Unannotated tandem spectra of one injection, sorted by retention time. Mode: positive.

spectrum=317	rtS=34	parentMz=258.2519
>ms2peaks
{41.0415, 9}
{43.0545, 40}
{44.0524, 26}
{55.0584, 9}
{57.0703, 66}
{58.0673, 9}
{62.0619, 28}
{67.0554, 9}
{69.0727, 9}
{71.0880, 18}
{72.0463, 30}
{76.0782, 9}
{85.1017, 9}
{95.0892, 9}
{97.0659, 9}
{102.0889, 9}
{103.9948, 9}
{180.1782, 13}
{200.2060, 22}
{212.2371, 18}
{230.2568, 100}
{240.2385, 29}
//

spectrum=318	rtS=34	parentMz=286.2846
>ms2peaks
{43.0545, 2}
{57.0745, 6}
{58.0662, 6}
{70.0667, 3}
{71.0868, 6}
{85.1030, 2}
{86.0624, 22}
{100.0783, 56}
{104.0737, 4}
{118.0907, 7}
{226.2672, 2}
{268.2730, 100}
{286.2878, 26}
//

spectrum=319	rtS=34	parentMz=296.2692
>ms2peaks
{43.0554, 12}
{55.0563, 16}
{57.0724, 36}
{67.0565, 82}
{69.0716, 49}
{71.0868, 54}
{79.0549, 38}
{81.0718, 100}
{83.0861, 35}
{85.0667, 12}
{91.0572, 16}
{93.0718, 35}
{95.0878, 81}
{100.0797, 19}
{107.0888, 30}
{109.1037, 66}
{121.1015, 50}
{123.1203, 40}
{135.1213, 52}
{153.1335, 23}
{268.2730, 66}
{286.2854, 30}
//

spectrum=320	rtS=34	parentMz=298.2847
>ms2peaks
{43.0545, 16}
{44.0496, 13}
{55.0563, 20}
{57.0714, 33}
{62.0630, 49}
{67.0554, 53}
{69.0716, 100}
{71.0880, 31}
{79.0561, 16}
{81.0718, 73}
{83.0873, 96}
{85.1017, 16}
{93.0731, 20}
{95.0878, 77}
{97.1047, 32}
{107.0902, 46}
{109.1066, 33}
{121.1030, 47}
{123.1188, 22}
{133.1065, 16}
{135.1230, 16}
{147.1207, 20}
//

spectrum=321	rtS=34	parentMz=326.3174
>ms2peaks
{44.0506, 34}
{55.0553, 6}
{57.0703, 3}
{62.0607, 100}
{67.0565, 7}
{69.0716, 16}
{81.0731, 7}
{83.0873, 12}
{93.0718, 3}
{95.0878, 10}
{97.1075, 6}
{109.1022, 5}
{121.1046, 4}
{135.1197, 4}
{308.3158, 7}
{309.2888, 7}
//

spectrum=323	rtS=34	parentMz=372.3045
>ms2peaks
{44.0506, 22}
{62.0619, 60}
{67.0530, 8}
{69.0716, 8}
{79.0586, 8}
{81.0731, 11}
{91.0572, 11}
{93.0731, 11}
{95.0864, 8}
{105.0725, 14}
{107.0873, 14}
{117.0758, 8}
{131.0906, 8}
{133.1081, 8}
{141.0731, 11}
{145.1026, 8}
{173.1402, 14}
{197.0686, 14}
{261.0325, 100}
{273.1078, 26}
{274.1167, 11}
{355.0804, 50}
//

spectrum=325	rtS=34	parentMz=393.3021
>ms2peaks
{376.2768, 100}
//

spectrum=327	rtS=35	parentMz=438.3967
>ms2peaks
{89.0633, 4}
{91.0559, 3}
{119.0885, 100}
{133.0903, 3}
{239.1506, 2}
{378.2805, 2}
//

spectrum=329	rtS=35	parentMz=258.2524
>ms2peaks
{43.0572, 24}
{44.0506, 36}
{57.0703, 61}
{58.0673, 24}
{62.0674, 24}
{69.0751, 24}
{71.0880, 49}
{72.0475, 61}
{81.0744, 24}
{83.0899, 36}
{93.0704, 24}
{95.0906, 24}
{97.0659, 24}
{111.0900, 24}
{114.0948, 24}
{131.0923, 36}
{135.1230, 24}
{138.1324, 24}
{145.1009, 24}
{163.1565, 24}
{180.1801, 36}
{230.2632, 100}
//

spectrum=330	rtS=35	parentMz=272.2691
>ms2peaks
{43.0554, 2}
{57.0703, 7}
{58.0662, 6}
{70.0679, 2}
{71.0880, 4}
{72.0844, 2}
{86.0611, 19}
{100.0783, 29}
{104.0737, 3}
{118.0892, 4}
{212.2453, 4}
{230.2547, 2}
{254.2585, 100}
{272.2724, 15}
//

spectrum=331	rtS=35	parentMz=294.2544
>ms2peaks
{41.0388, 5}
{57.0735, 5}
{67.0565, 7}
{69.0727, 5}
{71.0880, 5}
{79.0561, 7}
{81.0693, 5}
{83.0848, 4}
{86.0624, 5}
{93.0718, 9}
{95.0878, 10}
{97.1089, 4}
{100.0783, 10}
{107.0902, 4}
{109.1037, 4}
{118.0922, 7}
{125.0977, 5}
{151.1175, 7}
{212.2493, 7}
{254.2562, 100}
{272.2654, 28}
{277.2271, 5}
//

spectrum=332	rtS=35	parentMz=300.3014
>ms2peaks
{41.0388, 3}
{43.0536, 5}
{44.0515, 31}
{45.0345, 5}
{57.0735, 8}
{62.0630, 100}
{67.0565, 5}
{69.0727, 5}
{71.0868, 14}
{81.0718, 6}
{83.0912, 3}
{85.1030, 6}
{89.0620, 5}
{95.0878, 8}
{97.1019, 3}
{109.1022, 5}
{123.1235, 3}
{137.1316, 3}
{183.0685, 3}
{266.1113, 3}
{282.2880, 6}
{283.2782, 6}
//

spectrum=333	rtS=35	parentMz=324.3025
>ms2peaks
{43.0204, 40}
{44.0506, 40}
{57.0692, 60}
{59.0502, 40}
{62.0641, 100}
{65.8981, 20}
{67.0542, 40}
{71.0833, 20}
{81.0693, 80}
{83.0861, 40}
{93.0704, 20}
{95.0864, 40}
{96.0922, 20}
{101.0620, 40}
{109.0993, 40}
{114.0587, 60}
{115.0771, 40}
{119.0885, 40}
{123.1188, 40}
{133.1016, 40}
{282.2927, 60}
{324.3036, 60}
//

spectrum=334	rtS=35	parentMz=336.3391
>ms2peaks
{55.0563, 24}
{57.0714, 32}
{67.0565, 76}
{69.0716, 64}
{71.0904, 24}
{81.0718, 86}
{83.0886, 100}
{93.0745, 32}
{95.0892, 85}
{97.1019, 77}
{100.0783, 24}
{109.1022, 63}
{111.0826, 24}
{114.0933, 24}
{119.0916, 32}
{121.1046, 32}
{123.1172, 32}
{133.1032, 48}
{135.1246, 24}
{142.1266, 24}
{147.1258, 32}
{319.3069, 32}
//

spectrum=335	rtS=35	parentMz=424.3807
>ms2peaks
{45.0354, 23}
{57.0767, 11}
{71.0868, 34}
{81.0718, 11}
{83.0809, 11}
{85.1017, 23}
{89.0620, 100}
{95.0864, 34}
{97.1033, 23}
{99.1176, 23}
{107.0713, 23}
{109.0758, 11}
{110.0983, 11}
{113.1361, 11}
{114.0963, 11}
{122.1632, 11}
{123.1235, 11}
{128.1116, 11}
{133.0919, 46}
{239.1528, 46}
{253.7500, 23}
{377.2752, 23}
//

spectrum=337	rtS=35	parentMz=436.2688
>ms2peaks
{69.0354, 3}
{107.0888, 7}
{119.0901, 100}
{126.0268, 7}
{129.0583, 4}
{135.0870, 31}
{147.0747, 3}
{311.2519, 4}
{376.2714, 65}
{436.2634, 3}
//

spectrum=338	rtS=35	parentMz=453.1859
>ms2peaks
{109.1052, 12}
{121.1061, 4}
{123.1203, 8}
{126.0253, 12}
{127.1083, 4}
{133.1000, 8}
{135.1262, 4}
{137.1003, 4}
{147.1292, 4}
{149.1356, 8}
{157.1014, 4}
{160.1031, 4}
{161.1361, 8}
{173.1365, 4}
{175.1450, 8}
{183.0856, 4}
{187.1622, 8}
{201.1756, 8}
{311.2618, 12}
{376.2823, 94}
{436.2810, 8}
{453.1855, 100}
//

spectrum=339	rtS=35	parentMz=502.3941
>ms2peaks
{45.0354, 21}
{57.0692, 14}
{71.0868, 42}
{85.1030, 23}
{87.0483, 7}
{88.0780, 7}
{89.0633, 97}
{121.0690, 37}
{127.1527, 8}
{133.0903, 100}
{147.0815, 5}
{165.0974, 48}
{177.1221, 35}
{191.1147, 5}
{209.1242, 28}
{247.2132, 27}
{271.1627, 8}
{291.2456, 73}
{315.1967, 7}
{335.2725, 7}
{359.2236, 98}
{485.3634, 31}
//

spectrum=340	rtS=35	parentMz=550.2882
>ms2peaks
{119.0885, 9}
{133.0919, 3}
{136.0672, 100}
{291.2408, 8}
{359.2316, 4}
{485.3634, 4}
//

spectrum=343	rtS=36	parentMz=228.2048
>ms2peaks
{41.0388, 7}
{43.0545, 5}
{55.0552, 39}
{57.0713, 5}
{67.0553, 81}
{69.0704, 22}
{79.0561, 13}
{81.0718, 57}
{83.0886, 22}
{85.0679, 4}
{91.0572, 5}
{93.0731, 8}
{95.0878, 100}
{97.1033, 10}
{105.0710, 4}
{107.0902, 3}
{109.1051, 33}
{111.0840, 3}
{119.0870, 4}
{120.0828, 7}
{123.1203, 4}
{133.1048, 6}
//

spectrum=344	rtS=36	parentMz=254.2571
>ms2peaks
{43.0581, 8}
{45.0335, 8}
{55.0542, 36}
{56.0503, 8}
{57.0734, 12}
{67.0553, 68}
{69.0762, 8}
{71.0501, 8}
{73.0301, 12}
{79.0536, 8}
{81.0718, 71}
{83.0924, 12}
{86.0624, 19}
{87.0443, 8}
{91.0545, 12}
{93.0717, 16}
{95.0878, 100}
{97.1047, 8}
{100.0797, 16}
{109.1037, 19}
{133.1032, 12}
{254.2584, 23}
//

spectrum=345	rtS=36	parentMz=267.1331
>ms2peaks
{43.0185, 13}
{45.0363, 2}
{53.0406, 3}
{55.0552, 6}
{57.0342, 20}
{59.0513, 2}
{61.0299, 14}
{69.0353, 84}
{71.0524, 5}
{73.0289, 5}
{77.0398, 9}
{81.0339, 3}
{83.0514, 27}
{85.0290, 26}
{91.0572, 11}
{93.0717, 100}
{99.0490, 3}
{105.0724, 6}
{111.0440, 5}
{121.0658, 65}
//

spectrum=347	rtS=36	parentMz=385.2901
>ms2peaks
{55.0552, 19}
{57.0342, 23}
{67.0565, 96}
{69.0715, 15}
{77.0398, 17}
{79.0561, 88}
{81.0705, 52}
{91.0558, 100}
{93.0717, 100}
{95.0878, 43}
{105.0724, 51}
{107.0873, 35}
{117.0727, 30}
{119.0885, 42}
{121.1060, 15}
{129.0710, 13}
{131.0890, 38}
{133.1048, 17}
{145.1042, 19}
{147.1223, 14}
{159.1212, 13}
{385.2908, 15}
//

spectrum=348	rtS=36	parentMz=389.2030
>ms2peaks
{67.0565, 5}
{79.0561, 8}
{81.0718, 6}
{91.0558, 4}
{93.0717, 8}
{95.0864, 5}
{105.0724, 100}
{106.0760, 55}
{107.0800, 18}
{119.0916, 5}
{131.0906, 3}
{133.1064, 2}
{145.1042, 3}
{159.1212, 2}
{385.2852, 3}
//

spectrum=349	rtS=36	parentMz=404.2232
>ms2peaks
{69.0353, 8}
{83.0514, 2}
{93.0717, 3}
{105.0724, 100}
{111.0470, 4}
{121.0689, 47}
{129.0582, 6}
{147.0695, 4}
//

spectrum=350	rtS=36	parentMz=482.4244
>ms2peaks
{69.0365, 6}
{89.0607, 13}
{93.0717, 5}
{105.0724, 100}
{111.0485, 3}
{121.0689, 52}
{129.0566, 5}
{133.0869, 10}
{147.0729, 6}
{177.1145, 4}
{283.1835, 7}
//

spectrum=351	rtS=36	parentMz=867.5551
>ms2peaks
{311.2468, 3}
{385.2880, 100}
{695.5316, 2}
{867.5508, 14}
//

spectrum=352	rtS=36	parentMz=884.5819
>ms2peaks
{385.2908, 100}
//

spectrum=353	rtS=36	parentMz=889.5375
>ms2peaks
{385.2908, 45}
{386.2900, 1}
{407.2698, 1}
{505.2514, 32}
{889.5403, 100}
//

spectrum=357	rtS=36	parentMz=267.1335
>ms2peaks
{41.0388, 6}
{43.0176, 14}
{45.0363, 6}
{55.0177, 4}
{57.0342, 13}
{59.0480, 4}
{61.0288, 21}
{65.0452, 4}
{69.0342, 100}
{71.0513, 6}
{77.0398, 13}
{83.0502, 25}
{85.0316, 40}
{91.0558, 13}
{93.0731, 64}
{98.9888, 16}
{103.0568, 15}
{105.0739, 11}
{111.0455, 6}
{119.0517, 6}
{120.0859, 57}
{121.0674, 96}
//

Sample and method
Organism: Homo sapiens
MS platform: ABI Sciex 6600 TripleTOF
Material: breast cancer cells
Genotype: YEATS7 knockdown
Strain: MCF-7
Sample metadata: chromatography: Reversed phase; ACQUITY UPLC BEH Amide (100 x 2.1mm,1.7um); sample source: MCF-7 cell
Dataset: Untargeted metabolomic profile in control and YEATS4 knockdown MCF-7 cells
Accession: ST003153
